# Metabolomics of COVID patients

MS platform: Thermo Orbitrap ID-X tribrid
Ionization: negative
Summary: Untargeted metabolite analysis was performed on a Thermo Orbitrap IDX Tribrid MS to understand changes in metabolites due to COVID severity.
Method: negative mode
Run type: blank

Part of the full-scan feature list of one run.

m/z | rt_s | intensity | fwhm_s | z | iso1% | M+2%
262.9888 | 614 | 2.9e4 | 19 | - | - | -
258.9751 | 614 | 2.8e4 | 26 | - | - | -
385.0215 | 614 | 2.0e4 | 15 | - | - | -
306.9949 | 614 | 1.6e4 | 9 | - | - | -
243.0002 | 614 | 1.4e4 | 9 | - | - | -
272.1806 | 614 | 1.6e5 | 11 | - | - | -
220.9793 | 614 | 5.6e4 | 50 | - | - | -
342.9920 | 614 | 4.2e4 | 19 | - | - | -
254.9803 | 614 | 3.9e4 | 23 | - | - | -
502.3065 | 614 | 3.0e4 | 10 | - | - | -
193.0826 | 614 | 2.5e4 | 11 | - | - | -
217.1216 | 614 | 2.1e4 | 11 | - | - | -
133.0153 | 614 | 1.9e4 | 9 | - | - | -
248.9735 | 614 | 1.8e4 | 16 | - | - | -
307.0116 | 614 | 1.7e4 | 11 | - | - | -
345.0077 | 614 | 1.7e4 | 7 | - | - | -
415.2244 | 614 | 1.4e4 | 8 | - | - | -
436.9767 | 614 | 1.4e4 | 4 | - | - | -
420.2411 | 615 | 4.8e4 | 11 | - | - | -
207.0979 | 615 | 4.7e4 | 10 | - | - | -
370.9863 | 615 | 4.0e4 | 17 | - | - | -
356.9902 | 615 | 3.7e4 | 19 | - | - | -
280.9790 | 615 | 3.7e4 | 15 | - | - | -
325.0017 | 615 | 3.5e4 | 16 | - | - | -
251.0867 | 615 | 3.3e4 | 13 | - | - | -
351.0002 | 615 | 2.9e4 | 20 | - | - | -
349.0014 | 615 | 2.5e4 | 14 | - | - | -
422.3182 | 615 | 2.3e4 | 9 | - | - | -
202.9891 | 615 | 2.0e4 | 11 | - | - | -
210.9945 | 615 | 1.6e4 | 11 | - | - | -
213.1448 | 615 | 7.3e4 | 18 | - | - | -
314.9806 | 615 | 4.9e4 | 21 | - | - | -
208.1377 | 615 | 3.6e4 | 13 | - | - | -
374.2365 | 615 | 2.2e4 | 10 | - | - | -
330.9746 | 615 | 1.9e4 | 8 | - | - | -
383.0230 | 615 | 1.8e4 | 3 | - | - | -
274.9890 | 615 | 1.7e4 | 10 | - | - | -
324.9846 | 615 | 1.6e4 | 4 | - | - | -
310.9866 | 615 | 1.5e4 | 3 | - | - | -
266.9130 | 615 | 1.5e4 | 3 | - | - | -
211.1292 | 616 | 5.1e4 | 12 | - | - | -
304.9960 | 616 | 4.7e4 | 22 | - | - | -
449.2656 | 616 | 3.8e4 | 13 | - | - | -
418.9860 | 616 | 2.4e4 | 30 | - | - | -
379.0113 | 616 | 2.2e4 | 18 | - | - | -
401.0328 | 616 | 1.9e4 | 11 | - | - | -
342.9748 | 616 | 1.5e4 | 4 | - | - | -
229.1393 | 617 | 7.1e4 | 13 | - | - | -
358.9863 | 617 | 5.1e4 | 22 | - | - | -
320.9903 | 617 | 4.6e4 | 17 | - | - | -
338.9806 | 617 | 4.3e4 | 19 | - | - | -
361.0015 | 617 | 4.3e4 | 21 | - | - | -
414.9918 | 617 | 4.1e4 | 20 | - | - | -
346.9859 | 617 | 3.8e4 | 26 | - | - | -
328.9957 | 617 | 3.7e4 | 29 | - | - | -
187.1297 | 617 | 3.0e4 | 22 | - | - | -
393.0074 | 617 | 2.9e4 | 19 | - | - | -
399.0171 | 617 | 2.6e4 | 20 | - | - | -
333.0101 | 617 | 2.4e4 | 16 | - | - | -
298.9863 | 617 | 2.2e4 | 12 | - | - | -
319.0113 | 617 | 2.2e4 | 15 | - | - | -
347.0055 | 617 | 2.1e4 | 16 | - | - | -
306.9751 | 617 | 1.9e4 | 12 | - | - | -
431.2190 | 617 | 1.9e4 | 10 | - | - | -
286.9696 | 617 | 1.9e4 | 10 | - | - | -
264.9847 | 617 | 6.8e4 | 39 | - | - | -
239.0542 | 617 | 4.8e4 | 11 | - | - | -
249.1075 | 617 | 3.7e4 | 15 | - | - | -
343.0111 | 617 | 2.8e4 | 18 | - | - | -
435.0171 | 617 | 2.6e4 | 15 | - | - | -
338.9998 | 617 | 2.6e4 | 28 | - | - | -
353.0158 | 617 | 2.2e4 | 15 | - | - | -
514.2731 | 617 | 2.2e4 | 17 | - | - | -
365.0156 | 617 | 2.1e4 | 9 | - | - | -
196.9986 | 617 | 2.0e4 | 15 | - | - | -
219.0000 | 617 | 1.9e4 | 10 | - | - | -
317.0156 | 617 | 1.6e4 | 11 | - | - | -
422.9978 | 617 | 5.6e4 | 23 | - | - | -
302.9804 | 617 | 5.0e4 | 22 | - | - | -
318.9749 | 617 | 4.8e4 | 17 | - | - | -
385.0017 | 617 | 3.2e4 | 25 | - | - | -
374.9805 | 617 | 3.0e4 | 19 | - | - | -
445.0008 | 617 | 2.7e4 | 18 | - | - | -
311.0055 | 617 | 2.5e4 | 32 | - | - | -
362.9980 | 617 | 2.3e4 | 26 | - | - | -
227.1237 | 617 | 2.1e4 | 12 | - | - | -
397.0213 | 617 | 2.0e4 | 9 | - | - | -
104.9267 | 617 | 1.6e4 | 13 | - | - | -
330.9943 | 617 | 1.5e4 | 2 | - | - | -
309.1637 | 618 | 6.7e4 | 12 | - | - | -
322.9862 | 618 | 5.9e4 | 18 | - | - | -
337.0016 | 618 | 4.3e4 | 19 | - | - | -
352.9960 | 618 | 4.2e4 | 19 | - | - | -
279.0001 | 618 | 4.1e4 | 47 | - | - | -
284.9903 | 618 | 4.1e4 | 23 | - | - | -
332.9903 | 618 | 4.0e4 | 24 | - | - | -
397.0015 | 618 | 3.7e4 | 17 | - | - | -
446.9974 | 618 | 3.5e4 | 21 | - | - | -
376.9955 | 618 | 3.5e4 | 21 | - | - | -
286.9859 | 618 | 3.2e4 | 23 | - | - | -
382.9862 | 618 | 2.9e4 | 20 | - | - | -
270.9750 | 618 | 2.7e4 | 26 | - | - | -
403.0115 | 618 | 2.6e4 | 15 | - | - | -
312.9845 | 618 | 2.6e4 | 44 | - | - | -
457.0193 | 618 | 2.4e4 | 17 | - | - | -
336.9849 | 618 | 2.4e4 | 13 | - | - | -
369.0074 | 618 | 2.4e4 | 14 | - | - | -
298.9692 | 618 | 2.4e4 | 13 | - | - | -
315.1741 | 618 | 2.4e4 | 20 | - | - | -
230.9810 | 618 | 2.3e4 | 35 | - | - | -
306.9919 | 618 | 2.2e4 | 12 | - | - | -
413.0146 | 618 | 1.9e4 | 11 | - | - | -
449.0328 | 618 | 1.9e4 | 10 | - | - | -
259.1855 | 618 | 1.8e4 | 12 | - | - | -
178.9886 | 618 | 1.4e4 | 15 | - | - | -
296.9902 | 618 | 5.4e4 | 27 | - | - | -
300.9847 | 618 | 5.0e4 | 21 | - | - | -
294.1724 | 618 | 4.8e4 | 14 | - | - | -
299.1796 | 618 | 4.7e4 | 16 | - | - | -
239.1234 | 618 | 4.6e4 | 12 | - | - | -
282.9748 | 618 | 4.3e4 | 21 | - | - | -
433.0014 | 618 | 3.7e4 | 20 | - | - | -
421.0015 | 618 | 3.6e4 | 15 | - | - | -
350.9804 | 618 | 3.6e4 | 19 | - | - | -
401.0130 | 618 | 2.8e4 | 16 | - | - | -
406.9861 | 618 | 2.5e4 | 27 | - | - | -
483.0155 | 618 | 2.3e4 | 13 | - | - | -
268.9793 | 618 | 2.3e4 | 30 | - | - | -
236.1000 | 618 | 2.3e4 | 10 | - | - | -
501.0058 | 618 | 2.1e4 | 15 | - | - | -
243.0001 | 618 | 1.5e4 | 3 | - | - | -
223.0233 | 619 | 6.2e4 | 11 | - | - | -
316.9957 | 619 | 4.3e4 | 22 | - | - | -
221.0769 | 619 | 3.7e4 | 15 | - | - | -
162.9787 | 619 | 2.8e4 | 37 | - | - | -
394.9857 | 619 | 2.8e4 | 21 | - | - | -
289.1775 | 619 | 2.4e4 | 14 | - | - | -
511.0088 | 619 | 2.3e4 | 17 | - | - | -
280.9957 | 619 | 2.3e4 | 14 | - | - | -
547.0089 | 619 | 2.1e4 | 18 | - | - | -
134.8916 | 619 | 1.8e4 | 15 | - | - | -
456.9818 | 619 | 1.7e4 | 14 | - | - | -
207.1343 | 619 | 2.8e5 | 13 | - | - | -
327.2102 | 619 | 5.5e4 | 22 | - | - | -
437.0131 | 619 | 5.2e4 | 42 | - | - | -
469.0188 | 619 | 4.1e4 | 39 | - | - | -
364.9959 | 619 | 3.4e4 | 23 | - | - | -
326.9807 | 619 | 3.1e4 | 35 | - | - | -
275.1605 | 619 | 2.9e4 | 28 | - | - | -
438.9916 | 619 | 2.7e4 | 15 | - | - | -
144.9885 | 619 | 2.4e4 | 21 | - | - | -
430.9854 | 619 | 2.4e4 | 20 | - | - | -
468.9819 | 619 | 2.4e4 | 16 | - | - | -
130.9896 | 619 | 2.0e4 | 14 | - | - | -
216.8488 | 619 | 1.9e4 | 11 | - | - | -
145.9384 | 619 | 1.9e4 | 25 | - | - | -
515.0212 | 619 | 1.8e4 | 4 | - | - | -
118.9899 | 619 | 1.7e4 | 15 | - | - | -
368.1535 | 619 | 1.7e4 | 12 | - | - | -
498.9910 | 619 | 1.7e4 | 4 | - | - | -
388.8651 | 619 | 1.5e4 | 38 | - | - | -
455.0033 | 620 | 5.4e4 | 26 | - | - | -
397.2120 | 620 | 4.1e4 | 14 | - | - | -
434.9975 | 620 | 4.1e4 | 19 | - | - | -
465.0071 | 620 | 4.0e4 | 21 | - | - | -
112.9850 | 620 | 3.9e4 | 7 | - | - | -
482.9973 | 620 | 3.6e4 | 17 | - | - | -
130.9432 | 620 | 3.5e4 | 3 | - | - | -
453.0072 | 620 | 3.4e4 | 23 | - | - | -
396.9820 | 620 | 3.3e4 | 18 | - | - | -
410.9975 | 620 | 3.3e4 | 19 | - | - | -
231.1369 | 620 | 3.3e4 | 16 | - | - | -
484.9933 | 620 | 3.1e4 | 22 | - | - | -
460.9938 | 620 | 2.5e4 | 21 | - | - | -
471.0153 | 620 | 2.4e4 | 16 | - | - | -
479.0226 | 620 | 2.4e4 | 23 | - | - | -
324.9821 | 620 | 2.4e4 | 23 | - | - | -
380.9887 | 620 | 2.2e4 | 20 | - | - | -
517.0188 | 620 | 2.2e4 | 18 | - | - | -
341.1889 | 620 | 2.2e4 | 18 | - | - | -
489.0252 | 620 | 2.0e4 | 10 | - | - | -
255.0202 | 620 | 1.7e4 | 17 | - | - | -
463.0283 | 620 | 1.7e4 | 3 | - | - | -
534.9901 | 620 | 1.5e4 | 2 | - | - | -
243.1546 | 620 | 1.4e5 | 15 | - | - | -
228.9847 | 620 | 3.8e4 | 58 | - | - | -
195.1345 | 620 | 3.1e4 | 14 | - | - | -
240.9849 | 620 | 3.0e4 | 41 | - | - | -
443.0036 | 620 | 2.9e4 | 14 | - | - | -
245.0433 | 620 | 2.8e4 | 32 | - | - | -
467.0229 | 620 | 2.6e4 | 14 | - | - | -
409.0013 | 620 | 2.5e4 | 27 | - | - | -
404.9881 | 620 | 2.5e4 | 20 | - | - | -
470.9779 | 620 | 2.4e4 | 18 | - | - | -
359.0053 | 620 | 2.3e4 | 18 | - | - | -
528.2523 | 620 | 2.2e4 | 12 | - | - | -
368.9707 | 620 | 2.2e4 | 12 | - | - | -
509.0122 | 620 | 2.2e4 | 14 | - | - | -
421.0195 | 620 | 2.2e4 | 12 | - | - | -
375.0171 | 620 | 2.0e4 | 12 | - | - | -
